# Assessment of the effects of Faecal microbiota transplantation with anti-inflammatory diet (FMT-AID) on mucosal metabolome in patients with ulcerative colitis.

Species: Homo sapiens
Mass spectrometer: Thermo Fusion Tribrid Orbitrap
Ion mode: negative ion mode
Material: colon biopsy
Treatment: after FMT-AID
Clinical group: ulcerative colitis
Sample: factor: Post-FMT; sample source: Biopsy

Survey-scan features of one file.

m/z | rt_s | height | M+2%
220.065 | 383 | 3.2e4 | -
166.924 | 383 | 3.0e4 | -
587.031 | 383 | 2.8e4 | -
246.887 | 383 | 2.5e4 | -
294.954 | 383 | 2.3e4 | -
652.082 | 383 | 2.2e4 | -
91.005 | 383 | 1.9e4 | -
458.078 | 383 | 1.7e4 | -
279.857 | 383 | 1.4e4 | -
265.951 | 383 | 1.2e4 | -
132.942 | 383 | 1.1e4 | -
184.916 | 385 | 4.9e4 | -
414.214 | 385 | 4.6e4 | -
326.904 | 385 | 4.2e4 | -
201.077 | 385 | 2.2e4 | -
166.975 | 385 | 1.5e4 | -
238.937 | 385 | 1.3e4 | -
256.893 | 385 | 1.3e4 | -
132.900 | 385 | 1.2e4 | -
240.911 | 385 | 1.2e4 | -
167.837 | 385 | 1.2e4 | -
208.935 | 385 | 1.1e4 | -
286.908 | 385 | 1.0e4 | -
164.927 | 386 | 1.0e5 | -
667.093 | 386 | 5.3e4 | -
411.128 | 386 | 4.6e4 | -
219.952 | 386 | 4.2e4 | -
157.012 | 386 | 3.9e4 | -
559.274 | 386 | 3.0e4 | -
237.908 | 386 | 1.7e4 | -
745.339 | 386 | 1.6e4 | -
736.333 | 386 | 1.5e4 | -
174.951 | 386 | 1.5e4 | -
617.960 | 386 | 1.4e4 | -
627.123 | 386 | 1.3e4 | -
268.869 | 386 | 1.3e4 | -
343.868 | 386 | 1.0e4 | -
186.929 | 388 | 5.5e4 | -
307.891 | 388 | 4.4e4 | -
263.009 | 388 | 4.1e4 | -
325.862 | 388 | 3.4e4 | -
172.098 | 388 | 3.2e4 | -
315.097 | 388 | 2.9e4 | -
299.919 | 388 | 2.8e4 | -
246.039 | 388 | 2.4e4 | -
92.928 | 388 | 2.3e4 | -
201.889 | 388 | 1.8e4 | -
275.919 | 388 | 1.6e4 | -
446.907 | 388 | 1.6e4 | -
275.906 | 388 | 1.6e4 | -
309.857 | 388 | 1.3e4 | -
356.831 | 388 | 1.1e4 | -
293.115 | 390 | 1.8e5 | -
129.936 | 390 | 1.7e5 | -
119.907 | 390 | 6.9e4 | -
119.947 | 390 | 6.7e4 | -
310.931 | 390 | 6.6e4 | -
101.941 | 390 | 6.0e4 | -
275.880 | 390 | 5.6e4 | -
628.071 | 390 | 4.3e4 | -
353.896 | 390 | 3.7e4 | -
201.906 | 390 | 3.6e4 | -
267.848 | 390 | 3.6e4 | -
375.878 | 390 | 2.9e4 | -
154.919 | 390 | 2.7e4 | -
138.980 | 390 | 2.7e4 | -
203.092 | 390 | 2.3e4 | -
232.915 | 390 | 2.3e4 | -
317.831 | 390 | 2.1e4 | -
259.934 | 390 | 1.7e4 | -
689.075 | 390 | 1.6e4 | -
257.007 | 390 | 1.6e4 | -
443.866 | 390 | 1.4e4 | -
83.931 | 390 | 1.3e4 | -
183.913 | 390 | 1.2e4 | -
514.894 | 390 | 1.1e4 | -
385.868 | 390 | 1.0e4 | -
178.051 | 392 | 2.0e5 | -
242.944 | 392 | 1.7e5 | -
132.868 | 392 | 1.6e5 | -
285.909 | 392 | 1.5e5 | -
180.973 | 392 | 1.1e5 | -
258.916 | 392 | 6.5e4 | -
191.946 | 392 | 5.6e4 | -
193.952 | 392 | 2.5e4 | -
142.929 | 392 | 2.1e4 | -
178.949 | 392 | 2.0e4 | -
460.108 | 392 | 1.9e4 | -
94.925 | 392 | 1.6e4 | -
248.900 | 392 | 1.4e4 | -
124.894 | 392 | 1.4e4 | -
252.904 | 392 | 1.2e4 | -
127.942 | 392 | 1.1e4 | -
173.926 | 393 | 2.0e5 | -
392.120 | 393 | 1.8e5 | -
146.923 | 393 | 4.5e4 | -
217.866 | 393 | 3.8e4 | -
159.979 | 393 | 2.9e4 | -
165.894 | 393 | 2.7e4 | -
252.088 | 393 | 2.4e4 | -
